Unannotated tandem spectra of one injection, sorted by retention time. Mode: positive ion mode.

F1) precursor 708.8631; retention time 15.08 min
551.2395 44, 607.3452 339, 608.3098 228, 663.4064 1000, 663.7194 41
664.3561 397

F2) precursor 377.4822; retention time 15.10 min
183.1266 101, 227.1727 85, 251.1307 398, 252.1612 123, 253.1531 218
283.1924 115, 293.2037 1000, 294.1768 135, 297.2183 141, 307.2134 192

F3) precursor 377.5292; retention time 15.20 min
213.1159 99, 237.1568 91, 251.1685 412, 252.1509 171, 253.1245 236
283.2298 118, 293.1877 1000, 294.1815 192, 297.2309 205, 307.1830 217

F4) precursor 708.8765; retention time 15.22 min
551.3193 48, 552.2948 64, 607.3508 394, 608.3467 218, 663.3731 1000
663.5402 100, 664.3318 389

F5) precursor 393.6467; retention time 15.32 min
134.0750 75, 199.1065 113, 267.1260 161, 268.1118 1000, 269.1348 430
291.2258 64, 309.1524 58, 323.2370 73, 335.2138 177, 336.2380 63

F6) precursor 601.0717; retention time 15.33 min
349.1271 334, 350.0884 54, 459.2924 46, 599.2626 1000

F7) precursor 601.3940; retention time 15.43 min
349.1447 517, 350.1048 81, 459.3217 80, 599.2498 1000

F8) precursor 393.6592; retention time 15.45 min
134.0531 154, 211.0856 119, 251.1034 105, 267.1430 314, 268.1386 1000
269.1455 469, 294.2058 170, 323.1874 92, 335.2431 117, 375.2795 114

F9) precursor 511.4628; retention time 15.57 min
256.2989 275, 283.1759 1000, 303.1442 235, 327.1173 515, 465.2114 321
467.2080 560, 493.2850 285, 495.3051 234, 507.2673 639, 509.2785 387

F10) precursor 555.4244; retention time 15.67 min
210.1783 376, 327.1529 612, 423.2448 342, 495.1469 372, 509.1970 466
511.1718 1000, 512.2083 482, 513.2053 387, 536.3885 535, 537.1731 422

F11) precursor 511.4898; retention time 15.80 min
283.1316 1000, 301.1566 299, 327.1136 622, 343.1303 596, 371.0371 286
423.1581 326, 465.3506 358, 467.1815 856, 494.3885 331, 495.2694 698

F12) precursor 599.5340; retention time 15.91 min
301.1024 144, 432.2169 153, 433.2546 706, 511.2009 246, 537.2281 155
538.1951 131, 555.2257 1000, 556.2804 212, 581.3145 402, 597.3500 254

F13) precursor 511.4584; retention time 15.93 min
283.1385 1000, 298.1556 287, 327.1940 715, 343.0475 519, 423.1470 245
465.2576 537, 467.1696 398, 494.3878 276, 495.1247 521, 509.2337 332

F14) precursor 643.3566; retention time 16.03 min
361.2133 184, 472.8962 174, 473.1367 1000, 474.2226 353, 475.1995 764
476.1461 324, 537.2194 248, 599.2288 537, 600.2159 295, 626.2650 176

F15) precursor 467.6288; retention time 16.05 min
239.0658 778, 242.9043 354, 259.0101 392, 283.1090 885, 355.0463 1000
421.2953 889, 423.1818 473, 447.4514 340, 449.2971 852, 451.1978 659

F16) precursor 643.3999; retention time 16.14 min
473.1856 1000, 474.1454 305, 475.1459 735, 511.1530 206, 555.2371 235
556.0773 291, 557.2299 228, 599.2788 456, 627.3708 244, 641.2958 586

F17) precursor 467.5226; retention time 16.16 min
239.0323 990, 259.0370 538, 283.1497 735, 355.0432 956, 405.2010 728
421.3428 532, 423.2363 645, 450.2444 429, 450.9873 585, 451.3058 1000

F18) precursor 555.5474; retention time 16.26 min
283.1402 396, 311.1502 335, 337.0536 384, 340.2358 379, 371.2458 512
387.1423 516, 427.2593 380, 511.2477 1000, 539.3817 344, 553.4104 414

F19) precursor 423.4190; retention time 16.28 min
195.1491 448, 196.1113 201, 336.1471 409, 365.1188 144, 376.8105 170
377.2821 1000, 378.2739 269, 379.2757 254, 380.2810 158, 405.3150 289

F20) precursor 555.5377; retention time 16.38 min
327.2890 363, 361.1977 359, 371.1333 345, 399.1969 255, 467.1603 296
469.2116 231, 493.2108 298, 511.2278 1000, 512.1731 264, 538.2712 294

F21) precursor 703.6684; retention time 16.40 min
232.0721 190, 350.1279 1000, 364.2137 98, 419.1382 382, 555.2326 153
569.3556 468, 570.3584 136, 577.3392 381, 578.3185 136, 701.4396 145

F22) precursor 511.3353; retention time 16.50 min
283.0966 441, 327.1345 565, 343.0951 958, 371.0987 489, 379.1761 468
465.2086 483, 467.2726 1000, 492.4055 532, 493.2998 722, 495.2777 994

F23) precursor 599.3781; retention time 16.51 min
358.9059 265, 467.1707 341, 511.2240 334, 537.2949 196, 555.2559 1000
556.2340 239, 579.6046 183, 595.2644 487, 596.3597 223, 597.2463 370

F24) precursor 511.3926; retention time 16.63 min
283.1859 938, 327.1466 635, 343.1101 811, 355.2127 260, 465.0913 349
466.2321 402, 467.2315 1000, 469.1946 255, 493.2581 419, 495.3266 673

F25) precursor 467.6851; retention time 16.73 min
198.9046 431, 239.0812 1000, 259.0024 507, 283.0864 658, 355.0329 398
421.2779 447, 423.2328 889, 450.5393 432, 451.3152 896, 452.3493 359

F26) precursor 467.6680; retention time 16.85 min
239.0947 771, 258.9987 517, 283.1215 626, 355.0024 416, 360.8674 304
421.2351 536, 423.2612 802, 449.1885 727, 450.3223 798, 451.3005 1000

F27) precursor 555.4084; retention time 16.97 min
222.0195 365, 362.1780 284, 371.1792 471, 493.1977 403, 511.2020 1000
535.1597 297, 536.1797 277, 537.1552 444, 538.3049 217, 539.0753 238

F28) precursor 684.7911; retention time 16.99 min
268.9145 43, 354.9770 236, 356.0030 62, 358.9213 59, 359.8894 44
360.8719 47, 429.0160 1000, 430.0094 358, 430.9842 146

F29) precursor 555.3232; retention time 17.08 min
302.9742 472, 371.2100 698, 388.0061 504, 467.1144 855, 508.2822 485
511.1306 1000, 536.1914 468, 537.2810 659, 538.4907 644, 553.2124 571

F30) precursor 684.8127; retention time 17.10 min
354.9981 250, 356.0348 79, 358.8842 102, 359.9403 65, 429.0217 1000
429.9948 400, 431.0283 153, 599.1965 281, 640.2365 199, 668.3463 90

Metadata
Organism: Fungi
Instrument: amaZon X
Preparation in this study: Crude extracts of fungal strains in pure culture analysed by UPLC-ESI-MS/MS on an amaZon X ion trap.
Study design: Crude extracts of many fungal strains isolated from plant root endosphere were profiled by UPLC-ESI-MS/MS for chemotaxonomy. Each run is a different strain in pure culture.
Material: crude extract of pure fungal culture
Setting: root endosphere isolate
Method: UPLC-ESI-MS/MS, amaZon X
Title: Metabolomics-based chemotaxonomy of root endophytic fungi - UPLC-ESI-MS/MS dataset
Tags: Endophytes, Fungi
